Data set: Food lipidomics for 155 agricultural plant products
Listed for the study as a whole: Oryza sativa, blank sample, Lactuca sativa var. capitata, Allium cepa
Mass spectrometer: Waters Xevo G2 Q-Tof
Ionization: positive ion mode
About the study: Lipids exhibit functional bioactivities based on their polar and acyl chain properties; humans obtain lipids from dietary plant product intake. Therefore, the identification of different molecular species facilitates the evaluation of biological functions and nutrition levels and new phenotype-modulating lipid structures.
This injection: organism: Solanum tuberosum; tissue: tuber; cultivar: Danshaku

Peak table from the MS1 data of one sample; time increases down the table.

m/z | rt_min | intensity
851.708 | 7.63 | 5.9e2
151.121 | 7.64 | 5.3e2
889.667 | 7.64 | 4.4e2
928.799 | 7.64 | 3.5e2
125.108 | 7.64 | 3.0e2
998.833 | 7.65 | 6.6e2
690.507 | 7.65 | 3.7e2
884.779 | 7.65 | 2.9e2
874.667 | 7.67 | 6.1e2
952.787 | 7.67 | 4.5e2
997.809 | 7.67 | 3.7e2
956.770 | 7.67 | 2.3e2
925.783 | 7.68 | 6.9e2
883.741 | 7.68 | 5.3e2
872.771 | 7.68 | 4.4e2
890.666 | 7.68 | 4.3e2
139.123 | 7.68 | 4.2e2
1055.305 | 7.68 | 2.6e2
129.101 | 7.68 | 2.4e2
979.822 | 7.70 | 5.5e2
792.701 | 7.70 | 4.4e2
973.812 | 7.70 | 2.7e2
188.959 | 7.72 | 7.8e2
969.789 | 7.72 | 7.8e2
917.696 | 7.72 | 4.5e2
947.793 | 7.72 | 3.5e2
199.174 | 7.74 | 3.2e2
978.817 | 7.74 | 3.1e2
714.501 | 7.74 | 3.0e2
997.830 | 7.76 | 3.8e2
974.803 | 7.76 | 3.3e2
900.808 | 7.76 | 2.6e2
971.810 | 7.76 | 2.2e2
884.754 | 7.77 | 8.3e2
994.325 | 7.77 | 7.7e2
926.785 | 7.77 | 4.0e2
899.790 | 7.78 | 5.9e2
167.033 | 7.78 | 4.2e2
190.962 | 7.78 | 4.1e2
862.699 | 7.78 | 3.0e2
858.753 | 7.79 | 8.2e2
197.084 | 7.80 | 7.7e2
884.776 | 7.80 | 6.5e2
996.318 | 7.80 | 5.9e2
768.722 | 7.80 | 2.2e2
970.591 | 7.80 | 8.1e2
768.707 | 7.80 | 4.7e2
780.699 | 7.80 | 4.6e2
951.757 | 7.80 | 3.9e2
884.748 | 7.80 | 3.7e2
392.287 | 7.80 | 3.4e2
961.805 | 7.80 | 3.0e2
971.624 | 7.81 | 6.3e2
885.673 | 7.81 | 5.4e2
810.731 | 7.81 | 5.1e2
301.217 | 7.81 | 4.6e2
818.724 | 7.81 | 5.8e2
995.346 | 7.81 | 4.2e2
819.742 | 7.81 | 3.3e2
962.820 | 7.82 | 6.7e2
915.794 | 7.82 | 4.9e2
996.774 | 7.82 | 3.1e2
888.730 | 7.82 | 4.6e2
961.789 | 7.83 | 4.7e2
865.717 | 7.83 | 2.5e2
948.801 | 7.83 | 2.4e2
169.130 | 7.84 | 5.8e2
996.825 | 7.84 | 4.7e2
849.711 | 7.84 | 3.4e2
125.109 | 7.84 | 3.1e2
911.796 | 7.84 | 4.4e2
427.382 | 7.84 | 4.3e2
858.762 | 7.84 | 2.2e2
970.602 | 7.84 | 5.6e2
806.726 | 7.84 | 3.3e2
998.830 | 7.84 | 3.0e2
948.766 | 7.84 | 2.3e2
219.175 | 7.84 | 2.3e2
197.079 | 7.85 | 8.1e2
767.660 | 7.85 | 5.2e2
887.790 | 7.85 | 4.6e2
806.743 | 7.85 | 3.5e2
392.294 | 7.85 | 3.5e2
912.772 | 7.85 | 3.3e2
195.121 | 7.85 | 3.2e2
950.784 | 7.85 | 2.7e2
114.093 | 7.85 | 2.2e2
188.962 | 7.85 | 6.8e2
769.686 | 7.85 | 5.3e2
155.119 | 7.85 | 4.8e2
873.771 | 7.85 | 4.1e2
1309.018 | 7.85 | 3.6e2
809.743 | 7.85 | 3.4e2
129.099 | 7.85 | 2.2e2
149.931 | 7.86 | 8.2e2
857.527 | 7.86 | 5.7e2
137.107 | 7.86 | 5.1e2
970.573 | 7.86 | 4.2e2
947.769 | 7.86 | 3.2e2
912.809 | 7.87 | 8.0e2
338.341 | 7.87 | 4.9e2
690.497 | 7.87 | 3.4e2
301.211 | 7.87 | 2.9e2
767.673 | 7.87 | 3.9e2
149.027 | 7.87 | 3.6e2
858.518 | 7.87 | 3.3e2
915.781 | 7.87 | 2.6e2
769.721 | 7.87 | 5.3e2
129.101 | 7.87 | 3.8e2
419.309 | 7.87 | 2.2e2
913.807 | 7.88 | 8.1e2
199.174 | 7.88 | 7.0e2
139.119 | 7.88 | 5.4e2
943.815 | 7.88 | 4.6e2
171.148 | 7.88 | 4.2e2
156.138 | 7.88 | 2.9e2
961.815 | 7.88 | 2.4e2
171.154 | 7.88 | 4.7e2
894.741 | 7.89 | 2.7e2
128.111 | 7.89 | 2.7e2
844.753 | 7.89 | 8.3e2
768.705 | 7.89 | 8.3e2
392.287 | 7.89 | 5.3e2
806.715 | 7.90 | 5.4e2
795.734 | 7.90 | 3.7e2
973.821 | 7.91 | 2.8e2
956.818 | 7.92 | 7.0e2
1001.819 | 7.92 | 4.9e2
928.801 | 7.92 | 4.8e2
961.617 | 7.92 | 4.0e2
973.841 | 7.92 | 3.6e2
1001.856 | 7.93 | 8.2e2
871.962 | 7.93 | 5.0e2
877.751 | 7.93 | 3.6e2
954.813 | 7.93 | 3.2e2
877.715 | 7.95 | 8.2e2
945.817 | 7.95 | 6.7e2
853.728 | 7.95 | 6.0e2
956.836 | 7.95 | 5.5e2
972.812 | 7.95 | 4.7e2
918.721 | 7.95 | 3.9e2
950.815 | 7.95 | 3.7e2
392.293 | 7.95 | 3.2e2
125.108 | 7.95 | 3.0e2
980.822 | 7.95 | 2.8e2
893.644 | 7.95 | 2.5e2
714.491 | 7.95 | 2.2e2
945.787 | 7.97 | 7.3e2
970.811 | 7.97 | 6.3e2
183.149 | 7.97 | 5.4e2
959.811 | 7.97 | 5.2e2
953.789 | 7.97 | 4.7e2
962.622 | 7.97 | 4.4e2
1015.858 | 7.97 | 2.5e2
955.829 | 7.97 | 2.4e2
952.817 | 7.99 | 8.3e2
917.692 | 7.99 | 6.5e2
794.721 | 8.01 | 8.4e2
910.806 | 8.01 | 7.8e2
967.803 | 8.01 | 6.0e2
251.131 | 8.01 | 2.3e2
690.511 | 8.03 | 2.8e2
860.775 | 8.05 | 3.2e2
824.767 | 8.05 | 2.7e2
900.804 | 8.05 | 7.8e2
794.707 | 8.05 | 5.8e2
156.139 | 8.05 | 4.2e2
833.718 | 8.05 | 3.2e2
139.123 | 8.05 | 3.1e2
188.957 | 8.05 | 6.8e2
910.787 | 8.05 | 6.5e2
861.767 | 8.05 | 5.9e2
128.108 | 8.06 | 4.4e2
963.821 | 8.06 | 4.3e2
279.153 | 8.06 | 4.0e2
835.746 | 8.06 | 3.5e2
903.780 | 8.06 | 2.4e2
900.783 | 8.07 | 4.9e2
966.840 | 8.07 | 4.8e2
823.742 | 8.07 | 4.5e2
158.152 | 8.07 | 4.4e2
199.170 | 8.07 | 3.5e2
338.342 | 8.07 | 2.7e2
925.801 | 8.08 | 8.4e2
862.783 | 8.08 | 7.4e2
155.122 | 8.08 | 3.1e2
836.774 | 8.08 | 2.2e2
923.767 | 8.09 | 6.7e2
902.727 | 8.10 | 5.0e2
392.286 | 8.10 | 3.7e2
207.158 | 8.10 | 2.6e2
1026.865 | 8.11 | 5.2e2
964.829 | 8.11 | 5.0e2
848.740 | 8.11 | 4.4e2
167.036 | 8.11 | 3.7e2
952.780 | 8.11 | 3.5e2
1014.853 | 8.11 | 2.6e2
782.562 | 8.11 | 2.6e2
682.653 | 8.11 | 2.4e2
926.823 | 8.12 | 5.8e2
